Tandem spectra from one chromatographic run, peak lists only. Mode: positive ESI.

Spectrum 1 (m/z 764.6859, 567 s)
Dominant (>60%): 764.685
Minor (5-25%): 102.128	467.407	491.401	575.503	579.528	623.506
Trace (<5%): 100.114	184.071	320.205	368.227	369.347	463.369	464.375	465.392	466.397	468.414	490.398	493.417	495.451	519.438	521.456	522.454	547.457	547.479	551.501	561.502	577.510	578.527	604.536	605.544	682.619	705.508	747.641	747.719	762.238

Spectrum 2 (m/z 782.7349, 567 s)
Dominant (>60%): 184.073	782.737
Minor (5-25%): 88.112	264.268	502.501	523.477	551.504	599.503	723.495
Trace (<5%): 88.077	146.981	577.519	780.050	780.097

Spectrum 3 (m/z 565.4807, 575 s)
Dominant (>60%): 565.482
Minor (5-25%): 505.118
Trace (<5%): 55.057	71.084	81.071	95.084	109.100	113.097	217.192	281.050	282.057	283.046	301.063	417.039	445.203	505.225

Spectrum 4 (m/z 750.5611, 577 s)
Dominant (>60%): 750.558
Minor (5-25%): 88.112
Trace (<5%): 184.069	386.272	390.286	451.409	465.394	477.397	507.431	561.476	715.661	733.585	733.698	748.142

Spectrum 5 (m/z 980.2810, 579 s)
Dominant (>60%): 980.281
Minor (5-25%): 281.050	355.070	429.089	503.108
Trace (<5%): 147.065	207.032	221.083	239.094	295.102	299.061	341.019	359.029	369.122	415.036	822.666	922.702	923.766	963.252

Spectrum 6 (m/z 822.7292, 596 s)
Dominant (>60%): 822.736
Minor (5-25%): 521.455	522.453	523.463	524.469	525.470	548.468	549.474	576.499	577.512
Trace (<5%): 184.073	263.241	285.241	499.444	520.437	526.483	527.488	545.456	546.459	547.466	550.488	551.487	553.509	573.492	574.482	575.493	578.512	579.513	602.527	603.523	604.531	605.530	787.667	787.709	804.791	805.705

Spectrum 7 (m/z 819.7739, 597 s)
Dominant (>60%): 522.461	524.477	546.462	574.493
Major (25-60%): 520.445	521.457	523.473	545.457	548.477	573.489	576.508	602.524	802.700
Minor (5-25%): 261.221	262.225	313.274	518.431	519.442	547.473	549.489	550.492	575.504	578.524	601.520	604.539	784.691
Trace (<5%): 243.210	263.236	285.243	286.246	314.278	495.445	496.447	517.425	577.522	603.537

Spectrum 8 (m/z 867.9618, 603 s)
Dominant (>60%): 853.732
Major (25-60%): 523.478	597.487
Minor (5-25%): 149.132	261.226	263.236	287.233	313.274	501.392	521.460	523.457	525.473	547.472	549.493	551.496	552.503	563.798	564.802	565.814	571.471	573.491	575.508	578.539	579.537	585.498	587.508	595.475	599.511	601.523	611.457	623.504	741.644	755.670	850.615	851.703
Trace (<5%): 495.450

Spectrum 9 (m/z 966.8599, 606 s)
Dominant (>60%): 88.113
Minor (5-25%): 88.078	575.503	577.521	598.488	623.504	625.527	906.624	917.681	917.711	917.813	925.715	963.723
Trace (<5%): 114.091

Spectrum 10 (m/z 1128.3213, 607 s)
Dominant (>60%): 1128.320
Minor (5-25%): 355.070	429.089
Trace (<5%): 221.083	239.095	281.051	295.103	299.061	341.017	369.125	415.037	503.109	577.129	651.148	1111.294

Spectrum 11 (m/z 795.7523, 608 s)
Dominant (>60%): 496.445	522.461
Major (25-60%): 495.441	521.457	524.476	550.492	578.523
Minor (5-25%): 493.425	494.429	523.474	549.488	551.506	552.508	577.520	606.555
Trace (<5%): 605.551	778.700	793.169

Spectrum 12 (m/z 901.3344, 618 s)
Dominant (>60%): 601.512	602.519	603.528	604.533	884.772	901.322
Major (25-60%): 577.513	578.519	579.524	596.858	600.506	605.542	627.527
Minor (5-25%): 339.287	340.291	575.503	576.506	580.529	597.863	598.490	599.497	606.543	612.886	613.888	626.525	628.529	866.760	881.760	883.769
Trace (<5%): 551.498	629.542

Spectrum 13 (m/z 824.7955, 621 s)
Dominant (>60%): 550.493	551.497
Major (25-60%): 524.477	525.480	549.489	578.523	579.528
Minor (5-25%): 522.461	523.472	552.508	553.511	577.521	607.561
Trace (<5%): 239.236	521.457	606.556	807.737

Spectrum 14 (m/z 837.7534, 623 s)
Dominant (>60%): 538.492	564.509	578.524
Major (25-60%): 537.489	563.505	577.521
Minor (5-25%): 549.489	550.492	566.525	591.538	592.540
Trace (<5%): 536.475	551.507	552.509	565.520	575.507	581.512	820.751	835.058

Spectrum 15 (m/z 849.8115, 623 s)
Dominant (>60%): 552.508	575.505	576.509
Major (25-60%): 550.493	551.505	578.524
Minor (5-25%): 549.490	577.520	604.541
Trace (<5%): 239.237	263.237	313.274	547.474	548.477	603.537	832.751

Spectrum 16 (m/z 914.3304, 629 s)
Dominant (>60%): 914.329
Major (25-60%): 601.519	609.868	610.873	615.535	617.552	905.759
Minor (5-25%): 589.520	591.535	592.540	593.541	599.502	603.535	611.881	612.886	613.888	623.500	625.520	627.532	629.551	632.634	634.651	896.879	897.789
Trace (<5%): 263.238	264.268	287.235	587.502	608.863	614.526	616.635	621.485	626.526	649.510	650.644	652.659

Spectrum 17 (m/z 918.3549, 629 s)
Dominant (>60%): 613.894	918.356
Minor (5-25%): 612.887	614.897

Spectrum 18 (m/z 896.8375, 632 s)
Dominant (>60%): 894.763
Major (25-60%): 88.112	264.269	575.504	599.502	879.746
Minor (5-25%): 265.270	577.517	592.537	597.484	601.520	612.609	613.508	614.511	614.622	616.629	623.502

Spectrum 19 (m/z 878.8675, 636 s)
Dominant (>60%): 578.523	579.526	604.540	605.543
Major (25-60%): 577.518	603.537
Minor (5-25%): 576.508	580.538	581.542	861.786
Trace (<5%): 265.253	266.256	575.504	606.553	607.558	875.977

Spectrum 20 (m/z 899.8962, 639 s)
Dominant (>60%): 899.891
Major (25-60%): 602.524
Minor (5-25%): 264.267	265.271	578.521	599.504	600.510	601.518	603.533	604.534	616.630	617.636	626.521	882.756	897.778
Trace (<5%): 203.179	266.276	287.235	289.254	339.289	393.397	552.501	575.499	576.510	577.514	577.530	614.628	615.624	627.531	864.742	864.773	881.909	883.782	896.877	897.798

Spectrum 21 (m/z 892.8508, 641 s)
Dominant (>60%): 592.540	593.544
Major (25-60%): 591.534	604.541	605.544
Minor (5-25%): 578.524	579.527	590.524	603.536	607.560	618.556	619.559	875.801
Trace (<5%): 577.521	594.555	595.560	606.556	617.551

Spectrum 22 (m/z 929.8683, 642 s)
Dominant (>60%): 628.540	630.556	912.814
Major (25-60%): 604.539	605.552	606.555	627.536	629.552	631.568	632.571
Minor (5-25%): 289.253	577.520	578.523	599.504	600.508	601.519	602.524	603.535	634.586	655.567	656.570	894.803
Trace (<5%): 271.242	290.256	339.290	341.306	579.535	580.539	633.583	926.836

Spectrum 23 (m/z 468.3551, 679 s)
Dominant (>60%): 468.357
Major (25-60%): 202.060
Minor (5-25%): 188.044	425.339
Trace (<5%): 88.112	159.039	189.052	257.114	313.171	327.193	451.363	453.338

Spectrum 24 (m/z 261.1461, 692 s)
Dominant (>60%): 98.976
Major (25-60%): 140.979	160.036	200.057
Minor (5-25%): 54.987	57.073	140.002	159.031	159.972	200.927	242.972
Trace (<5%): 62.987	99.990	141.006	145.101	158.010

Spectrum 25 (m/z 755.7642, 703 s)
Dominant (>60%): 755.765
Trace (<5%): 184.074	293.249	517.501	531.514	545.528	559.540	572.471	613.665	671.678

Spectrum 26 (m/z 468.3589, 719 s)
Dominant (>60%): 468.357
Minor (5-25%): 188.043	202.059	425.339
Trace (<5%): 159.040	187.035	189.052	190.059	244.108	257.114	271.130	283.177	327.194	411.323	451.360	453.342

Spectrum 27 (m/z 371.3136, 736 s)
Dominant (>60%): 355.070
Major (25-60%): 129.054	266.999	371.314
Minor (5-25%): 73.048	101.060	111.044	147.064	148.119	162.135	241.179	250.967	259.190	268.263	268.978	281.050	285.009	356.073
Trace (<5%): 57.071	71.086	88.113	119.085	134.103	135.005	135.117	136.120	147.116	149.125	150.134	161.132	234.230	261.256	265.019	353.271	355.217	356.224

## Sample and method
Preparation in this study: Serum lipid extraction.
Method: LC-QTOF positive mode
Run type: pooled QC
Dataset: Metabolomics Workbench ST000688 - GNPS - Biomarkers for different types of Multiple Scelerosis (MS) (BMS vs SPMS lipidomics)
